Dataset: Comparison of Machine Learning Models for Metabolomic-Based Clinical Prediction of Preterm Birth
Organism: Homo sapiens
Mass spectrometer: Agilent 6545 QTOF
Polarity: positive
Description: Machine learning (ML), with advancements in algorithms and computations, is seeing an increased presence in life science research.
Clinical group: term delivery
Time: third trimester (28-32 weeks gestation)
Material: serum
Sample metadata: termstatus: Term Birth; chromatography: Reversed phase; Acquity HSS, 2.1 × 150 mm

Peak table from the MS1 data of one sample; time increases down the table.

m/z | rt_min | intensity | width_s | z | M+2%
354.006 | 1.80 | 7.3e2 | 4 | - | -
258.111 | 1.80 | 6.9e2 | 7 | - | -
282.094 | 1.80 | 6.9e2 | 12 | - | -
56.964 | 1.81 | 1.4e3 | 6 | - | -
225.054 | 1.81 | 7.1e2 | 6 | - | -
193.997 | 1.81 | 2.1e3 | 55 | - | -
250.012 | 1.81 | 7.3e2 | 6 | - | -
95.025 | 1.83 | 2.9e3 | 7 | - | -
169.057 | 1.83 | 2.6e3 | 5 | - | -
184.059 | 1.83 | 1.6e3 | 10 | - | -
293.089 | 1.83 | 1.2e3 | 6 | - | -
206.042 | 1.83 | 7.1e2 | 7 | - | -
216.123 | 1.83 | 1.7e3 | 8 | - | -
203.139 | 1.84 | 1.2e3 | 6 | - | -
141.049 | 1.85 | 7.1e2 | 6 | - | -
189.051 | 1.85 | 6.2e2 | 5 | - | -
151.096 | 1.85 | 2.2e3 | 7 | - | -
179.079 | 1.86 | 6.1e2 | 12 | - | -
255.083 | 1.87 | 3.8e3 | 8 | - | -
284.112 | 1.87 | 2.0e3 | 13 | - | -
260.081 | 1.88 | 7.3e2 | 9 | - | -
143.067 | 1.90 | 4.0e3 | 7 | - | -
116.016 | 1.90 | 2.4e3 | 6 | - | -
217.097 | 1.90 | 1.2e3 | 10 | - | -
220.057 | 1.91 | 1.5e3 | 5 | - | -
137.998 | 1.91 | 8.7e2 | 6 | - | -
293.146 | 1.91 | 1.7e3 | 7 | - | -
198.074 | 1.91 | 7.7e2 | 9 | - | -
210.073 | 1.92 | 1.6e3 | 8 | - | -
157.047 | 1.92 | 1.0e3 | 7 | - | -
303.104 | 1.92 | 1.4e3 | 13 | - | -
149.037 | 1.92 | 8.1e2 | 6 | - | -
220.117 | 1.93 | 6.1e2 | 7 | - | -
223.105 | 1.94 | 3.4e3 | 8 | - | -
235.034 | 1.94 | 3.4e3 | 5 | - | -
196.094 | 1.94 | 7.8e2 | 7 | - | -
192.032 | 1.96 | 6.9e2 | 7 | - | -
245.062 | 1.97 | 1.1e3 | 8 | - | -
88.932 | 1.97 | 1.0e3 | 94 | - | -
100.075 | 1.97 | 1.2e3 | 10 | - | -
167.002 | 1.97 | 1.1e3 | 7 | - | -
277.058 | 1.97 | 1.1e3 | 7 | - | -
237.084 | 1.97 | 9.3e2 | 7 | - | -
217.038 | 1.97 | 9.1e2 | 8 | - | -
184.094 | 1.97 | 6.7e2 | 13 | - | -
139.033 | 1.98 | 3.3e3 | 7 | - | -
90.091 | 1.98 | 1.2e3 | 12 | - | -
113.523 | 1.99 | 1.9e3 | 7 | - | -
181.058 | 1.99 | 1.5e3 | 7 | - | -
167.056 | 1.99 | 1.1e3 | 6 | - | -
93.010 | 1.99 | 9.4e2 | 7 | - | -
159.075 | 1.99 | 7.0e2 | 6 | - | -
141.071 | 1.99 | 1.5e3 | 11 | - | -
225.073 | 1.99 | 6.2e2 | 5 | - | -
204.123 | 2.00 | 3.5e3 | 7 | - | -
343.171 | 2.00 | 7.1e2 | 6 | - | -
172.133 | 2.00 | 6.1e2 | 8 | - | -
223.082 | 2.01 | 1.3e3 | 7 | - | -
273.093 | 2.01 | 1.6e3 | 14 | - | -
182.079 | 2.01 | 1.2e3 | 9 | - | -
235.136 | 2.01 | 1.0e3 | 12 | - | -
183.062 | 2.02 | 1.4e3 | 8 | - | -
242.063 | 2.02 | 9.0e2 | 7 | - | -
201.073 | 2.04 | 1.6e3 | 12 | - | -
253.117 | 2.05 | 2.4e3 | 6 | - | -
239.077 | 2.05 | 3.2e3 | 7 | - | -
261.058 | 2.06 | 9.5e2 | 7 | - | -
159.529 | 2.06 | 9.2e2 | 7 | - | -
185.040 | 2.06 | 8.7e2 | 15 | - | -
88.076 | 2.06 | 6.8e2 | 8 | - | -
188.128 | 2.07 | 1.2e3 | 9 | - | -
182.985 | 2.08 | 1.2e3 | 105 | - | -
144.047 | 2.10 | 6.1e2 | 4 | - | -
262.127 | 2.10 | 1.4e3 | 11 | - | -
159.065 | 2.11 | 7.2e2 | 7 | - | -
158.027 | 2.11 | 6.2e2 | 5 | - | -
122.096 | 2.12 | 1.8e3 | 10 | - | -
145.035 | 2.17 | 9.2e2 | 142 | - | -
187.093 | 2.17 | 6.2e2 | 12 | - | -
289.124 | 2.17 | 1.6e3 | 17 | - | -
168.063 | 2.17 | 1.2e3 | 8 | - | -
166.047 | 2.17 | 9.4e2 | 13 | - | -
216.047 | 2.17 | 6.2e2 | 8 | - | -
191.079 | 2.19 | 8.8e2 | 10 | - | -
163.034 | 2.19 | 6.8e2 | 7 | - | -
210.073 | 2.20 | 6.4e2 | 9 | - | -
101.059 | 2.20 | 1.4e3 | 5 | - | -
248.112 | 2.20 | 6.3e2 | 10 | - | -
98.518 | 2.21 | 8.5e2 | 8 | - | -
124.075 | 2.21 | 7.1e2 | 4 | - | -
124.028 | 2.23 | 2.6e3 | 7 | - | -
162.091 | 2.23 | 1.6e3 | 9 | - | -
155.001 | 2.23 | 3.2e3 | 7 | - | -
171.062 | 2.23 | 3.0e3 | 20 | - | -
99.044 | 2.23 | 2.1e3 | 7 | - | -
247.048 | 2.23 | 1.7e3 | 6 | - | -
167.056 | 2.23 | 1.4e3 | 7 | - | -
172.075 | 2.23 | 8.0e2 | 9 | - | -
139.036 | 2.24 | 1.8e3 | 9 | - | -
204.123 | 2.26 | 1.7e3 | 7 | - | -
